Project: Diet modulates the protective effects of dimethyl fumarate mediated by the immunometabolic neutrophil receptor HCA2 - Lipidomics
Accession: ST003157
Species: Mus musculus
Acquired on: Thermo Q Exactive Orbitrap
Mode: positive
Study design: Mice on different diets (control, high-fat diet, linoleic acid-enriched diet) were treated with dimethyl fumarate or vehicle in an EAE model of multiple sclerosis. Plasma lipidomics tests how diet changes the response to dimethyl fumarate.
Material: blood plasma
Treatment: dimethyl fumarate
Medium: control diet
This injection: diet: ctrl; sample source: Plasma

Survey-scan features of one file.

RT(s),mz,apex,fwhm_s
710,1598.212,5.9e6,17
710,1620.193,4.6e6,17
710,1610.145,3.9e6,13
710,1670.211,3.1e6,17
710,850.572,2.9e6,19
710,1240.402,2.8e6,14
710,1632.233,1.7e6,17
710,1562.149,1.7e6,17
710,1587.228,1.5e6,14
710,970.574,1.5e6,25
710,1714.199,1.3e6,13
710,1608.215,1.3e6,20
710,1634.231,1.2e6,20
710,802.579,1.2e6,17
710,1654.216,1.2e6,13
710,1227.396,1.1e6,17
710,829.678,1.0e6,17
710,1274.900,9.5e5,10
710,1239.899,8.7e5,17
710,1640.679,8.6e5,10
710,1688.177,8.0e5,23
710,655.566,7.4e5,26
710,916.600,7.2e5,29
710,1615.672,6.1e5,20
710,1637.232,6.0e5,23
710,1584.131,5.9e5,20
710,775.529,5.8e5,16
710,910.589,5.7e5,19
710,2444.746,5.2e5,10
710,1550.153,4.7e5,13
710,1231.900,4.7e5,16
710,847.099,4.2e5,14
713,797.655,6.7e6,16
713,798.542,4.9e6,16
713,812.698,4.1e6,17
713,635.540,3.8e6,13
713,1632.127,2.3e6,13
713,820.522,1.7e6,16
713,919.575,1.6e6,23
713,835.099,1.5e6,17
713,871.665,1.1e6,29
713,1008.706,1.1e6,10
713,819.640,1.0e6,12
713,1628.184,8.3e5,17
713,892.558,8.3e5,25
713,888.508,6.3e5,16
713,821.591,5.0e5,36
717,790.612,8.6e6,22
717,1669.161,2.9e5,13
720,816.588,3.8e6,18
720,613.556,2.2e6,15
720,1580.199,2.1e6,15
720,1558.215,1.8e6,15
720,1554.186,1.7e6,15
720,1532.200,1.6e6,16
720,848.652,1.4e6,20
720,764.618,6.9e5,17
720,1038.561,5.9e5,29
720,829.603,5.6e5,15
720,1194.389,4.4e5,13
720,914.662,4.4e5,12
720,884.574,4.2e5,13
720,1207.900,4.1e5,12
720,1578.180,3.9e5,13
720,1106.550,3.8e5,22
720,1529.168,3.4e5,13
720,1467.190,3.1e5,12
722,872.653,2.0e6,16
722,810.565,8.4e5,20
722,1636.233,5.6e5,27
722,1515.192,4.5e5,10
722,828.553,3.7e5,39
722,1488.172,3.5e5,13
722,1040.530,3.2e5,20
722,887.631,2.6e5,13
722,1174.395,2.0e5,13
726,914.587,2.5e6,17
726,754.575,1.6e6,15
726,836.575,1.6e6,20
726,771.639,1.5e6,13
726,1468.892,7.3e5,13
726,1658.210,5.7e5,10
726,1593.205,4.7e5,10
726,747.541,4.0e5,15
726,1570.223,4.0e5,10
726,709.516,3.7e5,23
726,1492.206,3.4e5,10
726,1486.921,3.3e5,10
726,802.098,2.6e5,10
726,894.636,2.6e5,15
726,1050.565,2.5e5,12
726,805.656,2.4e5,17
726,1567.190,2.3e5,10
726,960.545,2.0e5,13
726,1174.537,2.0e5,13
728,563.466,7.5e5,14
728,904.559,4.9e5,17
728,746.515,4.5e5,20
728,972.547,4.1e5,15
728,982.576,4.0e5,12
728,862.575,4.0e5,17
728,1490.874,3.9e5,10
728,747.554,3.3e5,12
728,853.566,2.9e5,20
728,1000.736,2.2e5,36
728,840.575,2.0e5,17
730,827.665,7.6e5,18
730,804.592,5.6e5,23
730,931.579,3.3e5,18
730,639.571,3.1e5,13
730,1012.545,1.9e5,20
732,653.551,4.6e5,12
735,639.497,5.5e6,14
735,691.529,3.4e6,13
735,702.545,3.1e6,14
735,794.571,2.1e6,12
735,634.542,1.6e6,14
735,686.573,1.1e6,13
735,669.546,6.8e5,13
735,617.515,6.7e5,14
735,599.504,5.6e5,14
735,851.633,5.5e5,17
735,724.527,5.3e5,14
735,1385.096,4.8e5,18
735,655.470,4.0e5,13
735,816.551,3.2e5,12
735,651.536,3.1e5,10
737,637.556,5.4e6,14
737,800.560,4.5e6,14
737,770.570,3.0e6,13
737,822.540,2.6e6,14
737,629.552,1.1e6,13
737,890.527,1.1e6,10
737,958.515,7.6e5,10
737,1477.121,6.0e5,14
737,792.553,5.9e5,13
737,1557.147,5.6e5,10
737,1026.502,3.8e5,10
737,1524.175,3.4e5,14
737,707.502,3.3e5,10
737,732.555,2.3e5,12
740,660.557,7.2e6,16
740,643.530,3.3e6,16
740,958.690,3.0e6,16
740,681.486,2.0e6,16
740,625.520,2.0e6,16
740,589.481,1.5e6,18
740,589.556,8.5e5,16
740,1411.112,8.1e5,18
740,688.588,7.4e5,16
740,679.431,6.4e5,16
740,1451.106,4.9e5,16
740,980.672,4.2e5,12
740,549.488,3.5e5,18
740,1437.126,3.4e5,16
740,757.557,2.2e5,35
740,1425.089,1.9e5,13
743,822.637,7.8e6,29
743,844.619,1.7e6,29
743,792.589,1.3e6,19
743,728.560,1.0e6,21
743,1308.036,8.3e5,12
743,1462.130,6.1e5,13
743,339.289,5.6e5,12
746,770.606,8.6e6,19
746,984.706,2.2e6,16
746,1465.123,1.4e6,16
746,605.551,8.7e5,16
746,696.557,8.7e5,13
746,796.699,5.3e5,18
746,1578.188,4.0e5,16
746,1503.135,3.5e5,16
746,1530.128,3.4e5,16
746,976.736,2.1e5,21
746,1538.156,2.0e5,16
750,774.542,6.2e6,16
750,611.540,3.9e6,16
750,1552.173,1.6e6,13
750,1464.894,1.4e6,13
750,1596.132,1.3e6,13
750,774.930,1.3e6,16
750,2234.463,1.0e6,13
750,1574.149,9.5e5,19
750,1548.168,7.9e5,13
750,864.509,7.6e5,18
750,1590.184,6.5e5,21
750,1515.877,6.2e5,13
750,1150.706,6.0e5,16
750,392.292,5.5e5,13
750,801.697,5.2e5,18
750,1174.739,5.1e5,16
750,1634.141,4.9e5,13
750,1280.828,4.7e5,24
750,1612.158,4.2e5,18
750,1161.691,3.9e5,13
750,1609.128,3.7e5,13
750,932.499,3.7e5,21
750,1565.173,3.4e5,23
750,294.315,3.2e5,13
750,1196.193,3.0e5,13
